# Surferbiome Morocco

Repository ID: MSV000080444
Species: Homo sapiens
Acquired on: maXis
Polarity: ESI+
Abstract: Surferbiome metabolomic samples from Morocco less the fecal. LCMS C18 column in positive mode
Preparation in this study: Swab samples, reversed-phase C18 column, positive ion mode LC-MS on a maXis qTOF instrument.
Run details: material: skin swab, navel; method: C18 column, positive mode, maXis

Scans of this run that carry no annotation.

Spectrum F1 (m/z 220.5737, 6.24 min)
# VS (50-100%)
105.0367
# S (20-50%)
215.0305, 209.0655, 187.1022, 182.9999, 179.0055, 137.1332, 123.1161
# M (5-20%)
197.0081, 160.9911

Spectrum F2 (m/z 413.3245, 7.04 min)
# VS (50-100%)
413.3245
# W (0-5%)
411.3023, 397.3057, 395.3705, 394.3520, 379.3344, 307.1719, 251.1965, 209.1546, 149.1355

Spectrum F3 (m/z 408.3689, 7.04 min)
# VS (50-100%)
391.3426
# S (20-50%)
392.3468, 195.1230, 133.0873
# M (5-20%)
209.1040, 196.1268, 177.1121, 167.0835, 166.1367, 164.1033

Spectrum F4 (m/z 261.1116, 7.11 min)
# VS (50-100%)
261.1118
# M (5-20%)
227.1653, 225.1618, 218.1358, 203.1721, 191.1785, 150.1301, 125.0825, 110.1096, 100.0854

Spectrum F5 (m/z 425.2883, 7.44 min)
# VS (50-100%)
425.2885
# M (5-20%)
423.3850, 423.3353, 409.3449, 322.3130, 180.9891, 134.9872
# W (0-5%)
409.3171, 177.1285, 120.9594

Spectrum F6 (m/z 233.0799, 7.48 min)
# VS (50-100%)
233.0795
# M (5-20%)
217.9184, 204.0796, 202.0315, 187.1182, 157.1049, 129.9762, 107.1054
# W (0-5%)
156.1818, 79.1117

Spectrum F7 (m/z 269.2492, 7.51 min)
# VS (50-100%)
251.2368, 233.2273, 209.2322, 195.1724, 186.1942, 163.1552, 157.1224, 125.0990, 97.1024, 81.0723

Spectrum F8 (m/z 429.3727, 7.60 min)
# VS (50-100%)
429.3706, 411.3640, 393.3521
# S (20-50%)
427.3524, 427.3119, 391.3532, 313.2728, 183.1195, 175.1118, 111.1147

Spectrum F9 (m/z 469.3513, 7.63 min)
# VS (50-100%)
469.3513, 467.3078
# S (20-50%)
453.3379, 449.3591, 293.2145, 261.1099, 217.1942, 191.1811, 133.1029, 111.0801

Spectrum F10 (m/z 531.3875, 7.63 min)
# VS (50-100%)
531.3830, 513.3698, 495.3566, 453.3339, 381.1909, 283.2711, 251.0540, 223.0628, 191.1814, 179.1130

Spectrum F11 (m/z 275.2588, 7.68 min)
# VS (50-100%)
258.2472, 257.2485
# S (20-50%)
275.2606, 264.9952, 259.1585, 191.0958, 184.1227, 105.0661, 103.0746, 95.0839

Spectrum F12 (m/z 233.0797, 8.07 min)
# VS (50-100%)
233.0811
# M (5-20%)
215.1221, 175.9505, 135.0838, 131.0847, 119.0820
# W (0-5%)
190.8075, 154.9942

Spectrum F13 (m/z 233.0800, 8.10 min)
# VS (50-100%)
233.0808
# M (5-20%)
197.1198, 191.1069, 168.9983, 109.1437

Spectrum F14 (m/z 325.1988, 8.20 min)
# VS (50-100%)
325.1997
# M (5-20%)
285.3349, 285.2755, 267.2752, 138.9866, 127.1452, 101.0662, 99.0419, 81.0723, 76.9186

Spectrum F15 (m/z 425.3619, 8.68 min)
# VS (50-100%)
425.3613
# M (5-20%)
180.9910
# W (0-5%)
411.3642, 407.3511, 242.2845, 205.1959, 159.1191, 125.1313, 121.1043, 109.1021

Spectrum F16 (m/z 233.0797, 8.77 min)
# VS (50-100%)
233.0806
# M (5-20%)
206.1149, 196.2384, 151.1130, 120.0839, 97.0262
# W (0-5%)
200.1256, 196.0881, 188.0900, 102.8566

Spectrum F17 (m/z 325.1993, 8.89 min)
# VS (50-100%)
325.2010
# M (5-20%)
284.3112, 279.9104, 273.2027, 261.9005, 244.8873, 165.1258, 141.0896, 139.9854, 109.1040

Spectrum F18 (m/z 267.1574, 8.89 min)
# VS (50-100%)
267.1584
# M (5-20%)
250.1809, 249.1490, 231.1637, 228.1271, 209.1226, 173.1006, 167.9709, 111.1204, 97.0673

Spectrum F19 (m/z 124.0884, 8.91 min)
# VS (50-100%)
124.0891
# W (0-5%)
109.0024, 103.0967

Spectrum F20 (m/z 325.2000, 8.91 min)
# VS (50-100%)
325.2006
# M (5-20%)
323.1769, 293.1785, 241.0976, 239.1507, 228.0883, 147.1174, 100.9742, 99.0438, 90.0803

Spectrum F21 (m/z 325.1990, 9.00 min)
# VS (50-100%)
325.2003
# M (5-20%)
323.1845, 302.9323, 291.1904, 284.9485, 284.2978, 182.0861, 155.1053, 141.1723, 85.0341

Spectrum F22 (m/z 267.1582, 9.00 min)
# VS (50-100%)
267.1571
# M (5-20%)
249.1447, 231.2152, 199.1285, 185.1165, 184.1009, 180.1038, 124.1169, 107.0858, 99.0418

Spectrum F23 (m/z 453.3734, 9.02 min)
# VS (50-100%)
453.3716, 393.3500, 95.0849
# S (20-50%)
217.1996, 215.1821, 215.0224, 179.1831, 145.1012, 139.1106, 123.1148

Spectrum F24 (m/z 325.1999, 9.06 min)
# VS (50-100%)
325.2012
# M (5-20%)
323.1967, 267.2683, 267.1805, 254.8769, 185.0435, 171.9778, 133.0973, 96.9225, 80.9988

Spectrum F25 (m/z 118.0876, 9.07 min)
# VS (50-100%)
118.0878
# M (5-20%)
100.1110, 100.0732

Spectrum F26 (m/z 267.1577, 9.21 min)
# VS (50-100%)
267.1572
# M (5-20%)
249.1470, 249.1146, 242.8819, 168.1797, 167.1090, 167.0807, 155.0459, 149.0988, 112.0431

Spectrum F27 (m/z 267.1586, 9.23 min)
# VS (50-100%)
267.1579
# M (5-20%)
249.1869, 249.1541, 238.1159, 228.0223, 209.0797, 174.9917, 153.1310, 152.0407, 97.1027

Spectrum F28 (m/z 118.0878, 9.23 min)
# VS (50-100%)
118.0873
# S (20-50%)
75.0609

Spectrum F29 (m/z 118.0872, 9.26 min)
# VS (50-100%)
118.0876
# M (5-20%)
100.0753

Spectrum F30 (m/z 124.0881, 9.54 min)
# VS (50-100%)
124.0884
# M (5-20%)
107.0622

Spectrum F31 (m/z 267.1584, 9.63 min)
# VS (50-100%)
267.1567
# M (5-20%)
250.1492, 250.1196, 249.1528, 209.1199, 203.1461, 187.1099, 141.0943, 133.0882, 98.9844

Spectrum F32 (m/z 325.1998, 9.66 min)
# VS (50-100%)
325.1990
# M (5-20%)
323.1609, 289.1721, 284.2576, 279.9138, 270.0411, 268.9576, 261.8934, 228.8874, 118.9733

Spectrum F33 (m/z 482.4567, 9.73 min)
# VS (50-100%)
480.5506, 202.1458
# S (20-50%)
127.1109
# M (5-20%)
337.1102, 228.2640, 204.1531, 203.1477, 128.1154, 109.1021, 76.0389

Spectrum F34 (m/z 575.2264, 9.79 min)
# VS (50-100%)
337.1049
# S (20-50%)
338.1069, 261.1093
# M (5-20%)
573.4398, 436.4023, 365.1881, 365.1355, 339.1062, 228.2042, 227.1994

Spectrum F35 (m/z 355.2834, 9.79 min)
# VS (50-100%)
355.2828
# M (5-20%)
353.0805, 337.2344, 266.8853, 230.1467, 215.9888, 201.0240, 190.1078, 151.1157, 118.0905

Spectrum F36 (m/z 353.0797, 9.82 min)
# VS (50-100%)
351.2156
# S (20-50%)
351.2792, 351.1829, 271.1597
# M (5-20%)
351.2507, 351.1250, 333.1596, 314.2886, 307.0844, 149.1425

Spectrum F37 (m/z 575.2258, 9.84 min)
# VS (50-100%)
337.1071, 261.1118
# S (20-50%)
365.1363, 338.1094
# M (5-20%)
573.4478, 366.1400, 339.1075, 262.1111, 149.1329, 117.0944

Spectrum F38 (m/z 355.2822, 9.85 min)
# VS (50-100%)
355.2810
# M (5-20%)
353.2755, 353.0774, 341.1701, 311.1829, 275.1682, 212.1059, 183.1071, 119.0884, 89.0587

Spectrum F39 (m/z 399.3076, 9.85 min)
# VS (50-100%)
399.3096
# M (5-20%)
397.2188, 379.3042, 365.2194, 303.2125, 300.1601, 281.3393, 233.0784, 226.1051, 100.1131

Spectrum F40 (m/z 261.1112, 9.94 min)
# VS (50-100%)
261.1093
# M (5-20%)
227.1640, 225.1520, 215.0338, 207.1387, 191.1310, 184.1017, 167.1035, 139.0800, 138.1111

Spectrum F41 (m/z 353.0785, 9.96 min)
# VS (50-100%)
353.0783
# S (20-50%)
230.1394
# M (5-20%)
351.2095, 334.3448, 331.8812, 206.9003, 157.9379, 143.9659, 115.1085, 87.0532

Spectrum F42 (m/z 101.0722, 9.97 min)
# VS (50-100%)
101.0742, 98.0073, 89.0032, 88.0238, 79.0190
# S (20-50%)
99.0082, 97.0285, 90.0028, 86.9382, 79.9981

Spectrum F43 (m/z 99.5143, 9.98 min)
# VS (50-100%)
97.0114, 88.0058, 87.0056
# S (20-50%)
98.0088, 96.0094, 89.0036
# M (5-20%)
90.0085, 79.0003, 77.9994, 74.9376

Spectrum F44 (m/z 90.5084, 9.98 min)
# VS (50-100%)
87.0052
# S (20-50%)
88.0047
# M (5-20%)
89.0036, 88.0244, 79.9970, 79.0188, 78.9983, 77.9999

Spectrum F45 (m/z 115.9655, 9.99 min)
# VS (50-100%)
115.9648
# M (5-20%)
113.9450, 110.9370, 105.9522, 99.0458, 97.9311, 92.9470, 92.0037, 89.9407, 74.9407

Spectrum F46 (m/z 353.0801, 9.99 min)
# VS (50-100%)
353.0771
# M (5-20%)
333.2049, 271.9885, 244.8346, 230.1434, 230.0469, 200.0582, 189.1413, 186.9767, 132.9758

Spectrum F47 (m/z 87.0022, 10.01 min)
# VS (50-100%)
87.0022, 77.9960
# S (20-50%)
76.9994, 74.9358
